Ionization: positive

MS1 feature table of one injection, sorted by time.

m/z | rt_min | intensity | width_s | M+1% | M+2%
123.040 | 0.72 | 6.3e1 | 3 | - | -
105.964 | 0.72 | 4.9e1 | 3 | - | -
655.860 | 0.72 | 4.8e1 | 3 | - | -
411.916 | 0.72 | 4.7e1 | 3 | - | -
542.869 | 0.72 | 4.5e1 | 3 | - | -
132.998 | 0.72 | 4.2e1 | 4 | - | -
525.895 | 0.72 | 3.8e1 | 3 | - | -
671.827 | 0.72 | 3.7e1 | 3 | - | -
284.923 | 0.72 | 3.5e1 | 3 | - | -
107.960 | 0.72 | 3.4e1 | 4 | - | -
312.912 | 0.73 | 1.2e2 | 3 | - | -
214.914 | 0.73 | 1.1e2 | 3 | - | -
226.900 | 0.73 | 5.9e1 | 3 | - | -
414.870 | 0.73 | 4.3e1 | 4 | - | -
672.833 | 0.73 | 4.2e1 | 3 | - | -
264.928 | 0.73 | 3.8e1 | 3 | - | -
255.939 | 0.74 | 3.9e1 | 3 | - | -
1394.335 | 0.78 | 8.6e1 | 3 | - | -
1298.382 | 0.79 | 1.1e2 | 2 | - | -
1382.337 | 0.79 | 7.6e1 | 2 | - | -
1514.278 | 0.79 | 6.2e1 | 3 | - | -
210.969 | 0.81 | 1.4e2 | 2 | - | -
158.092 | 0.83 | 1.3e2 | 2 | - | -
174.893 | 0.85 | 1.1e2 | 6 | - | -
642.963 | 0.85 | 5.0e1 | 4 | - | -
105.111 | 0.85 | 1.1e2 | 4 | - | -
104.356 | 0.85 | 8.8e1 | 2 | - | -
104.401 | 0.85 | 5.1e1 | 2 | - | -
102.054 | 0.86 | 9.6e1 | 4 | 7 | -
120.066 | 0.86 | 4.3e1 | 3 | - | -
149.068 | 0.86 | 3.4e1 | 4 | - | -
405.001 | 0.88 | 3.6e1 | 7 | - | -
556.057 | 0.89 | 6.6e1 | 2 | - | -
263.081 | 0.90 | 5.4e1 | 3 | - | -
605.012 | 0.90 | 5.4e1 | 3 | - | -
255.103 | 0.90 | 4.4e1 | 3 | - | -
115.086 | 0.90 | 3.5e1 | 4 | - | -
176.108 | 0.92 | 8.9e1 | 5 | - | -
106.047 | 0.92 | 6.4e1 | 10 | - | -
441.095 | 0.93 | 1.5e2 | 3 | - | -
652.226 | 0.93 | 1.2e2 | 2 | - | -
427.088 | 0.93 | 1.1e2 | 3 | - | -
523.184 | 0.93 | 9.3e1 | 2 | - | -
610.208 | 0.93 | 8.3e1 | 3 | - | -
302.132 | 0.93 | 6.9e1 | 3 | - | -
1228.357 | 0.93 | 6.3e1 | 2 | - | -
462.175 | 0.93 | 4.8e1 | 5 | - | -
174.035 | 0.93 | 3.8e1 | 3 | - | -
683.136 | 0.93 | 3.7e1 | 5 | - | -
837.126 | 0.94 | 1.4e2 | 3 | - | -
141.017 | 0.94 | 1.3e2 | 4 | - | -
365.098 | 0.94 | 1.3e2 | 3 | - | -
124.038 | 0.94 | 1.3e2 | 2 | - | -
289.089 | 0.94 | 1.1e2 | 3 | - | -
247.053 | 0.94 | 8.5e1 | 4 | - | -
738.145 | 0.94 | 8.3e1 | 3 | - | -
1163.288 | 0.94 | 6.4e1 | 3 | - | -
129.018 | 0.94 | 6.4e1 | 2 | - | -
542.084 | 0.94 | 6.3e1 | 2 | - | -
651.230 | 0.94 | 6.3e1 | 3 | - | -
133.058 | 0.94 | 5.8e1 | 6 | - | -
301.112 | 0.94 | 5.3e1 | 2 | - | -
432.163 | 0.94 | 5.0e1 | 4 | - | -
249.034 | 0.94 | 4.6e1 | 7 | - | -
115.038 | 0.94 | 4.6e1 | 4 | - | -
836.123 | 0.94 | 4.5e1 | 3 | - | -
146.049 | 0.94 | 4.4e1 | 3 | - | -
258.103 | 0.94 | 4.1e1 | 4 | - | -
225.013 | 0.94 | 4.0e1 | 2 | - | -
109.026 | 0.94 | 3.9e1 | 3 | - | -
134.043 | 0.94 | 3.5e1 | 4 | - | -
396.040 | 0.95 | 7.9e1 | 5 | - | -
397.042 | 0.95 | 7.1e1 | 4 | - | -
131.044 | 0.95 | 4.6e1 | 4 | - | -
348.051 | 0.96 | 4.0e1 | 3 | - | -
531.062 | 0.96 | 3.6e1 | 7 | 39 | -
460.195 | 0.99 | 6.7e1 | 5 | - | -
219.023 | 0.99 | 3.5e1 | 5 | - | -
118.085 | 1.00 | 9.1e1 | 6 | - | -
277.024 | 1.00 | 7.2e1 | 2 | - | -
230.987 | 1.01 | 9.9e1 | 10 | - | -
275.987 | 1.01 | 3.6e1 | 6 | - | -
348.044 | 1.01 | 3.6e1 | 4 | - | -
495.011 | 1.02 | 8.5e1 | 10 | - | -
397.036 | 1.02 | 4.8e1 | 5 | - | -
230.990 | 1.03 | 8.8e1 | 13 | - | -
495.004 | 1.04 | 7.8e1 | 5 | - | -
396.028 | 1.04 | 3.5e1 | 3 | - | -
175.024 | 1.07 | 3.4e1 | 4 | - | -
113.963 | 1.12 | 6.4e1 | 17 | - | -
310.083 | 1.18 | 7.5e1 | 6 | - | -
340.075 | 1.18 | 3.5e1 | 5 | - | -
318.037 | 1.19 | 5.4e1 | 12 | - | -
333.996 | 1.19 | 4.3e1 | 7 | - | -
162.020 | 1.19 | 3.4e1 | 3 | - | -
233.055 | 1.21 | 3.7e1 | 7 | - | -
141.016 | 1.22 | 1.4e2 | 5 | - | -
406.990 | 1.22 | 7.7e1 | 4 | - | -
131.031 | 1.22 | 4.0e1 | 4 | - | -
406.982 | 1.23 | 7.2e1 | 3 | - | -
377.016 | 1.23 | 5.8e1 | 4 | - | -
405.978 | 1.23 | 5.5e1 | 2 | - | -
129.017 | 1.23 | 5.2e1 | 6 | - | -
310.088 | 1.23 | 1.0e2 | 7 | - | -
124.038 | 1.24 | 9.1e1 | 3 | - | -
158.959 | 1.26 | 3.6e1 | 12 | - | -
263.006 | 1.27 | 5.0e1 | 4 | - | -
233.052 | 1.29 | 4.1e1 | 5 | - | -
277.030 | 1.31 | 9.3e1 | 4 | - | -
146.090 | 1.31 | 5.3e1 | 3 | - | -
337.081 | 1.31 | 3.9e1 | 3 | - | -
130.965 | 1.34 | 4.1e1 | 6 | - | -
118.030 | 1.34 | 4.2e1 | 14 | - | -
340.082 | 1.35 | 3.9e1 | 5 | - | -
332.990 | 1.36 | 5.5e1 | 5 | - | -
318.033 | 1.37 | 3.9e1 | 4 | - | -
158.000 | 1.40 | 4.0e1 | 7 | - | -
277.024 | 1.40 | 6.4e1 | 4 | - | -
130.049 | 1.43 | 4.2e1 | 8 | - | -
133.030 | 1.44 | 8.2e1 | 5 | - | -
233.055 | 1.45 | 1.5e2 | 8 | - | -
150.056 | 1.45 | 1.1e2 | 7 | - | -
346.043 | 1.45 | 4.8e1 | 10 | - | -
291.065 | 1.45 | 3.9e1 | 4 | - | -
721.031 | 1.46 | 3.5e1 | 8 | - | -
162.019 | 1.47 | 1.2e2 | 8 | - | -
615.166 | 1.47 | 9.7e1 | 6 | 25 | -
340.076 | 1.47 | 9.0e1 | 8 | - | -
974.199 | 1.47 | 8.9e1 | 6 | - | -
308.512 | 1.47 | 8.0e1 | 4 | - | -
975.186 | 1.47 | 4.4e1 | 5 | 92 | -
1004.205 | 1.47 | 3.7e1 | 3 | 43 | -
362.004 | 1.48 | 4.7e1 | 8 | - | -
669.087 | 1.48 | 3.8e1 | 7 | - | -
332.131 | 1.48 | 3.7e1 | 16 | 16 | -
308.590 | 1.48 | 3.5e1 | 3 | - | -
361.002 | 1.49 | 4.3e1 | 5 | - | -
290.075 | 1.49 | 3.8e1 | 7 | - | -
664.110 | 1.52 | 1.2e2 | 5 | - | -
158.960 | 1.52 | 7.4e1 | 15 | - | -
524.048 | 1.52 | 5.1e1 | 3 | - | -
158.000 | 1.53 | 3.8e1 | 16 | - | -
123.052 | 1.53 | 3.4e1 | 5 | - | -
318.039 | 1.55 | 5.2e1 | 3 | - | -
196.041 | 1.58 | 4.5e1 | 7 | - | -
358.093 | 1.59 | 3.4e1 | 5 | - | -
318.036 | 1.62 | 9.0e1 | 6 | - | -
413.955 | 1.62 | 4.5e1 | 10 | - | -
118.030 | 1.63 | 1.5e2 | 8 | 9 | -
333.999 | 1.63 | 9.1e1 | 10 | - | -
280.082 | 1.63 | 5.5e1 | 7 | - | -
332.994 | 1.64 | 1.1e2 | 3 | - | -
304.038 | 1.64 | 6.9e1 | 8 | - | -
292.084 | 1.64 | 4.2e1 | 6 | - | -
228.966 | 1.66 | 7.4e1 | 3 | - | -
326.959 | 1.67 | 8.2e1 | 3 | - | -
256.962 | 1.69 | 5.5e1 | 5 | - | -
211.962 | 1.70 | 1.2e2 | 7 | - | -
130.047 | 1.70 | 9.0e1 | 16 | - | -
298.011 | 1.70 | 5.1e1 | 5 | - | -
285.940 | 1.71 | 3.8e1 | 4 | - | -
326.963 | 1.72 | 9.8e1 | 6 | - | -
228.963 | 1.72 | 9.2e1 | 6 | 24 | -
228.003 | 1.72 | 5.1e1 | 7 | - | -
141.957 | 1.76 | 1.4e2 | 70 | - | -
157.999 | 1.79 | 5.5e1 | 7 | - | -
308.085 | 1.81 | 6.3e1 | 10 | - | -
270.095 | 1.81 | 5.4e1 | 3 | - | -
124.040 | 1.81 | 3.4e1 | 4 | - | -
158.003 | 1.83 | 6.6e1 | 6 | - | -
186.958 | 1.84 | 4.2e1 | 10 | - | -
470.097 | 1.85 | 6.7e1 | 3 | - | -
349.082 | 1.87 | 3.3e1 | 3 | - | -
482.092 | 1.88 | 1.4e2 | 3 | - | -
614.148 | 1.88 | 6.7e1 | 4 | - | -
610.227 | 1.88 | 5.7e1 | 2 | - | -
312.124 | 1.88 | 5.4e1 | 5 | - | -
467.103 | 1.88 | 3.7e1 | 3 | - | -
165.052 | 1.89 | 1.3e2 | 4 | - | -
355.070 | 1.89 | 1.1e2 | 3 | - | -
538.118 | 1.89 | 6.4e1 | 3 | - | -
130.049 | 1.89 | 8.4e1 | 4 | - | -
136.074 | 1.89 | 6.7e1 | 3 | - | -
298.562 | 1.89 | 4.3e1 | 3 | - | -
128.948 | 1.91 | 4.7e1 | 4 | - | -
130.965 | 1.94 | 5.9e1 | 16 | 10 | -
210.061 | 1.97 | 7.4e1 | 3 | - | -
265.084 | 1.97 | 5.7e1 | 3 | - | -
372.109 | 1.98 | 6.9e1 | 5 | 25 | -
160.076 | 1.98 | 5.9e1 | 3 | - | -
425.018 | 1.98 | 5.6e1 | 2 | - | -
176.037 | 1.99 | 5.5e1 | 3 | - | -
473.201 | 2.00 | 3.6e1 | 4 | - | -
130.006 | 2.00 | 3.6e1 | 28 | - | -
138.090 | 2.01 | 7.6e1 | 4 | - | -
412.151 | 2.02 | 9.6e1 | 3 | - | -
147.045 | 2.04 | 9.6e1 | 3 | - | -
152.054 | 2.05 | 4.1e1 | 3 | - | -
613.176 | 2.05 | 3.4e1 | 10 | - | -
345.120 | 2.11 | 8.5e1 | 4 | - | -
